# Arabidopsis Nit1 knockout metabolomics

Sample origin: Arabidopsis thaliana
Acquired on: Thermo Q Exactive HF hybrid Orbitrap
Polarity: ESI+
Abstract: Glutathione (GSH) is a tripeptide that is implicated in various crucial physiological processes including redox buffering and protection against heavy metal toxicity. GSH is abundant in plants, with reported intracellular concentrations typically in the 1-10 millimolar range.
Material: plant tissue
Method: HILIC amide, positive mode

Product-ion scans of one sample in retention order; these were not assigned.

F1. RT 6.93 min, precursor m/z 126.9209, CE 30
51.282 (81), 53.285 (75), 54.146 (100), 62.800 (74), 78.211 (83)

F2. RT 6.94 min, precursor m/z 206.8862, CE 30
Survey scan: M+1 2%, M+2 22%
122.925 (100)

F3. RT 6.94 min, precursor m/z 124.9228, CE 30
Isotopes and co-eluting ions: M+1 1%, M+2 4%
57.061 (88), 89.047 (100), 99.960 (82), 120.871 (92)

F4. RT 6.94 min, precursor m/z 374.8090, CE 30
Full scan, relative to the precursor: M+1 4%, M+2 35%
122.925 (100), 206.886 (38)

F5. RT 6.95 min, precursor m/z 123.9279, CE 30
53.220 (100)

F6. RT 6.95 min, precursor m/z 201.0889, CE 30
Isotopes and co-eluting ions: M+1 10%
70.066 (96), 170.104 (100)

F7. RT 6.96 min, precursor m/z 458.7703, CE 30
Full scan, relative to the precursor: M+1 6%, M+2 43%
122.925 (100), 206.886 (55), 290.847 (6)

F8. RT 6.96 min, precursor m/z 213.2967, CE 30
66.044 (49), 126.921 (100), 141.001 (55), 158.028 (57)

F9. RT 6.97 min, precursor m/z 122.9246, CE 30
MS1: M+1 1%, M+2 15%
56.829 (91), 78.652 (88), 88.905 (100)

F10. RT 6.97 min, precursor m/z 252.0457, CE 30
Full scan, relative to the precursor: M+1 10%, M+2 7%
70.785 (12), 180.493 (13), 211.192 (10), 212.775 (54), 212.801 (100)

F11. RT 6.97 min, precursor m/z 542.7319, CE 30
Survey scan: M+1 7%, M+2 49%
122.925 (100), 206.886 (91), 290.847 (31)

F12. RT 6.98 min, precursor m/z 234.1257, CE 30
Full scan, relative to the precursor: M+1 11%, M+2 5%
69.070 (19), 170.100 (30), 234.126 (100)

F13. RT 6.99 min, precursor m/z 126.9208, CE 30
66.116 (41), 68.130 (100)

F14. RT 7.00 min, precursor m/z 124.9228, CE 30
53.019 (49), 79.946 (49), 82.065 (100)

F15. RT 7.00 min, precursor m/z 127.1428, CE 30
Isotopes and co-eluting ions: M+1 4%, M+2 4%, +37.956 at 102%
66.116 (8), 68.130 (19), 127.143 (100)

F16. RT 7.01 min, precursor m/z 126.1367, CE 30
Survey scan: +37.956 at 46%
65.109 (6), 66.116 (3), 67.123 (17), 68.130 (2), 126.137 (100)

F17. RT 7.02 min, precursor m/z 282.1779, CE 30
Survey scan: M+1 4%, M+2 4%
156.042 (93), 165.099 (100)

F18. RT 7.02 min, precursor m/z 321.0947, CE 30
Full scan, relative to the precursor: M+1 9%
118.086 (4), 119.090 (4), 216.928 (3), 321.095 (100)

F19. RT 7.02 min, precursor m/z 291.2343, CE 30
122.925 (58), 165.099 (100), 206.886 (5)

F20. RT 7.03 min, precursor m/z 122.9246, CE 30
80.050 (100), 87.696 (50)

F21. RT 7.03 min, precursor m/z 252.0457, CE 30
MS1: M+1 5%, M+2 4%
51.028 (80), 105.950 (85), 127.143 (100), 239.920 (88)

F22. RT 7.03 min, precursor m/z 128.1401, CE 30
66.116 (32), 67.119 (37), 68.130 (77), 69.133 (100)

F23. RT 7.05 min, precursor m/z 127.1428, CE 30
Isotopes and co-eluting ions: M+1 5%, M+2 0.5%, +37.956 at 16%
66.116 (6), 68.130 (20), 127.143 (100)

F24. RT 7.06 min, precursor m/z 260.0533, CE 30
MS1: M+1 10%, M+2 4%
74.024 (5), 102.883 (5), 130.049 (4), 248.932 (4), 260.053 (100)

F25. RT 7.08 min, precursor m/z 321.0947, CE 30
92.011 (6), 201.882 (6), 321.095 (100)

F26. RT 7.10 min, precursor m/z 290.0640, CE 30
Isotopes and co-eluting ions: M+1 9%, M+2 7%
128.071 (6), 135.012 (3), 173.132 (3), 290.064 (100)

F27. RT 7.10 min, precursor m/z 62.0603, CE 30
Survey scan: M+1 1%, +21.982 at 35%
62.060 (100)

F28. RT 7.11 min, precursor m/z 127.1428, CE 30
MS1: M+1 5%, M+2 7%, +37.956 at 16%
66.116 (7), 68.130 (18), 127.143 (100)

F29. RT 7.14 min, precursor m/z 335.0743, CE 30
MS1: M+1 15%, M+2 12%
84.045 (5), 98.060 (6), 109.028 (4), 127.039 (6), 130.049 (3), 136.078 (4), 168.960 (3), 181.098 (8), 335.073 (100)

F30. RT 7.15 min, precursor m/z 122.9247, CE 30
80.049 (100), 96.044 (29)

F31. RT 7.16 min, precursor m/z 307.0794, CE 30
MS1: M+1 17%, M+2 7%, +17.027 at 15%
133.101 (3), 225.159 (3), 243.116 (6), 307.080 (100)

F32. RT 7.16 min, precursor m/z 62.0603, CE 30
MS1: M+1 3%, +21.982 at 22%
52.952 (1), 53.460 (1), 55.999 (1), 56.987 (1), 57.798 (1), 58.963 (1), 59.995 (1), 62.060 (100)

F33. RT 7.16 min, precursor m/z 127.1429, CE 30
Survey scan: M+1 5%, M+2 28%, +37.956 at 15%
66.116 (8), 68.130 (19), 127.143 (100)

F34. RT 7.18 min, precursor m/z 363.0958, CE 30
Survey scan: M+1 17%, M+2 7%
214.051 (3), 363.096 (100)

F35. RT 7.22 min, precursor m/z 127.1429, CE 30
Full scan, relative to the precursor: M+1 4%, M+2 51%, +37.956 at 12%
68.997 (1), 127.143 (100)

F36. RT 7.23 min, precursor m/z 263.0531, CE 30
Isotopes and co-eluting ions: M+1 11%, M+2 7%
51.989 (6), 54.949 (6), 57.021 (7), 217.844 (15), 263.053 (100)

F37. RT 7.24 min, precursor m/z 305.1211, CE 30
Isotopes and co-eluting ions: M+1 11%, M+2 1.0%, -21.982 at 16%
305.039 (1), 305.121 (100), 305.202 (1)

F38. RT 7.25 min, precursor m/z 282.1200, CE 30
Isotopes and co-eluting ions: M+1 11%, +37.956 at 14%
150.078 (100), 282.120 (12)

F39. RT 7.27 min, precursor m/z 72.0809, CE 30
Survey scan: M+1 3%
55.055 (2), 72.081 (100)

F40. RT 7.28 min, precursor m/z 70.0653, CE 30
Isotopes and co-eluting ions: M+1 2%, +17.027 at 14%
68.050 (2), 70.065 (100)

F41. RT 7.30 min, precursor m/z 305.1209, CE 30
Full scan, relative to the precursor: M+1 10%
76.276 (1), 305.121 (100)

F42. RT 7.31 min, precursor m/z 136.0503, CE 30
70.065 (11), 72.081 (100), 119.053 (14)

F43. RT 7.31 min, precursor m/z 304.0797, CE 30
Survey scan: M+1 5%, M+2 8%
76.016 (1), 76.022 (1), 304.080 (100)

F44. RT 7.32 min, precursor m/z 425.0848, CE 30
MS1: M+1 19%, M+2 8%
104.107 (1), 425.085 (100)

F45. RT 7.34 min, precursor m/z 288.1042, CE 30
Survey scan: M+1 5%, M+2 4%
72.023 (1), 72.028 (1), 288.105 (100)

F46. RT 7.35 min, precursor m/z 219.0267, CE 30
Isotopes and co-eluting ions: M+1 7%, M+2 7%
72.081 (11), 202.108 (11), 219.027 (100)

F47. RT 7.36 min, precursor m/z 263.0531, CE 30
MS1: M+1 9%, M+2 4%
130.050 (2), 188.143 (1), 216.043 (5), 263.053 (100)

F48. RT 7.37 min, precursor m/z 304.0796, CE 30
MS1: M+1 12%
89.946 (1), 154.123 (1), 200.128 (5), 218.055 (5), 304.080 (100)

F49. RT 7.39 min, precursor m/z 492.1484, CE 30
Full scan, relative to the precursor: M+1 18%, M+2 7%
54.681 (3), 54.684 (1), 123.031 (1), 492.148 (100)

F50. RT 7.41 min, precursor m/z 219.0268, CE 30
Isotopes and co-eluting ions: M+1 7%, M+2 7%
154.093 (6), 203.861 (6), 219.027 (100)

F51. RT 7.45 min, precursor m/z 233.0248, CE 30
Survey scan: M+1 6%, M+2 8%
142.997 (7), 160.023 (12), 217.895 (13), 221.074 (3), 233.024 (100)

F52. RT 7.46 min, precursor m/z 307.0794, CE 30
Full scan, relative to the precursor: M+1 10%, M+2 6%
307.079 (100), 307.119 (3)

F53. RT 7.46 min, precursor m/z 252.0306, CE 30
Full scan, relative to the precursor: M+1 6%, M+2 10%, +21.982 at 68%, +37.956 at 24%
63.005 (1), 63.009 (1), 252.031 (100)

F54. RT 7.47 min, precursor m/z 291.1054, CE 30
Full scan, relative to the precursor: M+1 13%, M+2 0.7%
231.146 (1), 291.105 (100)

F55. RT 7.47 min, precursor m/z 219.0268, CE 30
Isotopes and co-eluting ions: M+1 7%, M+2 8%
53.026 (7), 95.049 (9), 219.026 (100)

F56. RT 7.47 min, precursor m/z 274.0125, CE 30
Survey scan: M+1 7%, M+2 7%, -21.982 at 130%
168.934 (1), 274.012 (100)

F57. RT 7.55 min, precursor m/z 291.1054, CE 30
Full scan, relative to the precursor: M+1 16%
72.773 (1), 291.105 (100)

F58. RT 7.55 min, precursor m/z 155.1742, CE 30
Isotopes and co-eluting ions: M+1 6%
87.044 (38), 155.174 (100)

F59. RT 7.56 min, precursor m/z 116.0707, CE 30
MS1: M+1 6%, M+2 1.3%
70.065 (100), 116.071 (25)

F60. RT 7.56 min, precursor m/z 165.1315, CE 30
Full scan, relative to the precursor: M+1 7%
85.029 (2), 103.039 (14), 105.110 (3), 123.044 (1), 165.131 (100)

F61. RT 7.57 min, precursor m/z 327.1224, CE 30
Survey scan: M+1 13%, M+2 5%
70.065 (15), 116.071 (100), 212.059 (39)

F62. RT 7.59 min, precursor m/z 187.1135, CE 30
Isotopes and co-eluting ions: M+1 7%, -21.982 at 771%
125.021 (100), 187.113 (36)

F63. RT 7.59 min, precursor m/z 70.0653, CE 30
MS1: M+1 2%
68.050 (2), 70.065 (100)

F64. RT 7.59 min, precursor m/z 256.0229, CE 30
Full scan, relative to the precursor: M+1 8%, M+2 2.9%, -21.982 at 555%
152.959 (100), 256.023 (11)

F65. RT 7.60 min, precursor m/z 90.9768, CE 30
53.876 (100), 63.902 (87)

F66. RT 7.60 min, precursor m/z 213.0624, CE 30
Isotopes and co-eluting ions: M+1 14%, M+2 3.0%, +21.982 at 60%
100.076 (5), 101.079 (13), 195.052 (2), 196.059 (10), 213.062 (100)

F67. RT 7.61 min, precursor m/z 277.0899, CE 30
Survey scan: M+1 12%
277.090 (100), 277.160 (1)

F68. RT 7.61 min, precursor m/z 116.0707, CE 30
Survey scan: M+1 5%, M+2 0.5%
70.065 (100), 116.071 (24)

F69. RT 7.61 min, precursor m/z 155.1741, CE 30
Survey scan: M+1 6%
69.137 (26), 87.044 (34), 155.174 (100)

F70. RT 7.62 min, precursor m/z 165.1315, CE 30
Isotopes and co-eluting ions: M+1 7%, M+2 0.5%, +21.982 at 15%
85.028 (2), 103.039 (15), 105.110 (4), 165.131 (100)

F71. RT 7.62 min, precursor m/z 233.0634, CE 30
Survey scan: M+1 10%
86.096 (1), 130.050 (1), 233.064 (100)

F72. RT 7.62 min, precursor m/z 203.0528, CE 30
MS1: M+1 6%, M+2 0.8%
86.096 (1), 112.112 (2), 129.139 (3), 140.071 (3), 203.053 (100)

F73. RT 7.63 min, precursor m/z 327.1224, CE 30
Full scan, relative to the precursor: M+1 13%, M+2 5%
70.065 (14), 116.071 (100), 212.059 (39)

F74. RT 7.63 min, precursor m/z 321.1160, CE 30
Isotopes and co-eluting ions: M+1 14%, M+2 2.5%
213.299 (1), 321.116 (100)

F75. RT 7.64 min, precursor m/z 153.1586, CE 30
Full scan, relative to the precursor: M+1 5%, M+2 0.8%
66.116 (19), 68.130 (14), 69.137 (3), 85.029 (4), 153.158 (100)

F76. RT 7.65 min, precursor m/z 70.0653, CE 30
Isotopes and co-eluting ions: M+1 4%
68.050 (2), 70.065 (100)

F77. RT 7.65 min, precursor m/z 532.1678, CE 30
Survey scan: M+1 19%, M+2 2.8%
130.977 (7), 234.041 (33), 321.116 (100)

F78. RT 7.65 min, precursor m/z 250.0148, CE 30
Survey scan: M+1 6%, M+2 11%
146.951 (26), 219.855 (2), 232.119 (2), 250.015 (100)

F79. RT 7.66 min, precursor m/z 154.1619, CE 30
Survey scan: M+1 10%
87.044 (3), 154.162 (100)

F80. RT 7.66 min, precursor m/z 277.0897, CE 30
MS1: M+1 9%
277.090 (100), 277.159 (1)

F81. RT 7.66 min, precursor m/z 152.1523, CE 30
152.071 (1), 152.123 (1), 152.152 (100), 152.175 (1), 152.181 (1)

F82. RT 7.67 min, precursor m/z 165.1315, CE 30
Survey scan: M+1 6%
85.029 (2), 103.039 (16), 105.110 (4), 165.131 (100)

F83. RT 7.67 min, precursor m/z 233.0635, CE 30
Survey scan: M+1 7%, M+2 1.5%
233.009 (1), 233.019 (1), 233.063 (100), 233.118 (1)

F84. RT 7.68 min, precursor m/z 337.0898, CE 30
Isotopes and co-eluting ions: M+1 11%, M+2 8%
178.035 (1), 337.090 (100)

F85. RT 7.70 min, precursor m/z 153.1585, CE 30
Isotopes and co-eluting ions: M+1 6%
66.116 (20), 68.130 (15), 153.158 (100)

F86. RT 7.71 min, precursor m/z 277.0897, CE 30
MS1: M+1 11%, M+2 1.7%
215.112 (1), 277.089 (100)

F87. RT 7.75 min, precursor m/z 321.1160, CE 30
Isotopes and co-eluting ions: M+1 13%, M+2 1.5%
212.945 (1), 321.116 (100)

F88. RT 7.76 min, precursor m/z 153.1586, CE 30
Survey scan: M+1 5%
66.116 (21), 68.130 (16), 153.159 (100)

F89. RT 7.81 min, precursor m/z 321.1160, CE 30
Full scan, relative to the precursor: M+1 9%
80.275 (1), 321.116 (100)

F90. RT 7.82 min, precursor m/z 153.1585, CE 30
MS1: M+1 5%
135.064 (1), 153.159 (100)

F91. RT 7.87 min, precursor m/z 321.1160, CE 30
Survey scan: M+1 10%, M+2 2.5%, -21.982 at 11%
321.026 (1), 321.116 (100), 321.185 (1), 321.203 (1)

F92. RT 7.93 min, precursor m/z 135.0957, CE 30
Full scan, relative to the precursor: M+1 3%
93.074 (100), 135.096 (75)

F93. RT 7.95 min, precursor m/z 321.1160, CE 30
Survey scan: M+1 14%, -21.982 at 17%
218.130 (1), 321.116 (100)

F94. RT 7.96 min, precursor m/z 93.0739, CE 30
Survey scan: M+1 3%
72.973 (5), 77.096 (6), 86.094 (5), 90.941 (5), 93.074 (100)

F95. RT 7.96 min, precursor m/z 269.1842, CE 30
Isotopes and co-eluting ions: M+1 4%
93.074 (8), 135.096 (100)

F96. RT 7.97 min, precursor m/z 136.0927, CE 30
91.078 (5), 93.074 (65), 94.077 (100)

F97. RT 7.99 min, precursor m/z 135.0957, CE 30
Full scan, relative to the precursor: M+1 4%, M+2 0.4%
93.074 (100), 135.096 (68)

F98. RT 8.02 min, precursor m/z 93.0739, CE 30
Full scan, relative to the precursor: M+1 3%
61.278 (21), 84.724 (17), 93.074 (100)

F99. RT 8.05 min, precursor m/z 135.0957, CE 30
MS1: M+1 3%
93.074 (100), 135.096 (68)

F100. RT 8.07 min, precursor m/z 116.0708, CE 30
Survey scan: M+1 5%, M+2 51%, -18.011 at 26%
70.065 (100), 116.071 (26)

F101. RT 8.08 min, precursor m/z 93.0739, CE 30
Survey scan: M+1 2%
52.930 (13), 93.074 (100)

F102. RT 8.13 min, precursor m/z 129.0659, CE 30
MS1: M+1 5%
83.060 (100), 129.066 (37)

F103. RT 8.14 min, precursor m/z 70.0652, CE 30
68.050 (2), 70.065 (100)

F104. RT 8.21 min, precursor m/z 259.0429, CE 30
409.933 (73), 475.006 (70), 499.292 (76), 855.164 (78), 3302.336 (100)

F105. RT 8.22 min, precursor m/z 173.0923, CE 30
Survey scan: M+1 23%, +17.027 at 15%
70.065 (100), 127.050 (8), 173.092 (33)

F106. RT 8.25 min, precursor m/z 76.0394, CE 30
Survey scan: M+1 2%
76.039 (100)

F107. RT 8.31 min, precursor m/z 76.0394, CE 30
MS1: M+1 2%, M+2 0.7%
76.039 (100)

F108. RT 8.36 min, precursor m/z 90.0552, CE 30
72.081 (100), 90.055 (36)

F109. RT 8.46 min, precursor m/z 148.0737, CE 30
84.045 (31), 85.048 (95), 130.049 (5), 131.054 (100)

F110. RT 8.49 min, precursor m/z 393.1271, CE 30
84.044 (15), 101.071 (4), 130.050 (65), 147.076 (100)

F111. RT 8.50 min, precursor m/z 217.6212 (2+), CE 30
60.056 (8), 116.071 (8), 142.997 (10), 144.000 (13), 158.093 (9), 159.076 (5), 160.023 (6), 161.026 (10), 175.119 (100), 201.099 (19)

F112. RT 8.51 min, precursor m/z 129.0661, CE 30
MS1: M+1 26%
61.011 (14), 83.061 (100), 84.045 (32), 129.066 (38)

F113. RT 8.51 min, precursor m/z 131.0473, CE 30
84.045 (26), 85.048 (100), 86.032 (6)

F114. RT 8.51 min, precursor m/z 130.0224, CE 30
84.045 (100), 85.029 (6)

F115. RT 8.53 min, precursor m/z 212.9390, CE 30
52.597 (93), 73.704 (90), 76.150 (94), 76.833 (97), 77.460 (89), 138.458 (91), 147.623 (100), 193.266 (91), 196.060 (89)

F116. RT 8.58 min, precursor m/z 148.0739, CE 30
84.044 (38), 85.048 (99), 102.074 (5), 130.050 (4), 131.054 (100)

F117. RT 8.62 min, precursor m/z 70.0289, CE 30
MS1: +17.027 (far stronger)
53.003 (2), 70.029 (100)

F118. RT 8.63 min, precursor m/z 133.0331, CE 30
74.024 (100), 87.055 (52), 88.039 (14), 116.034 (11)
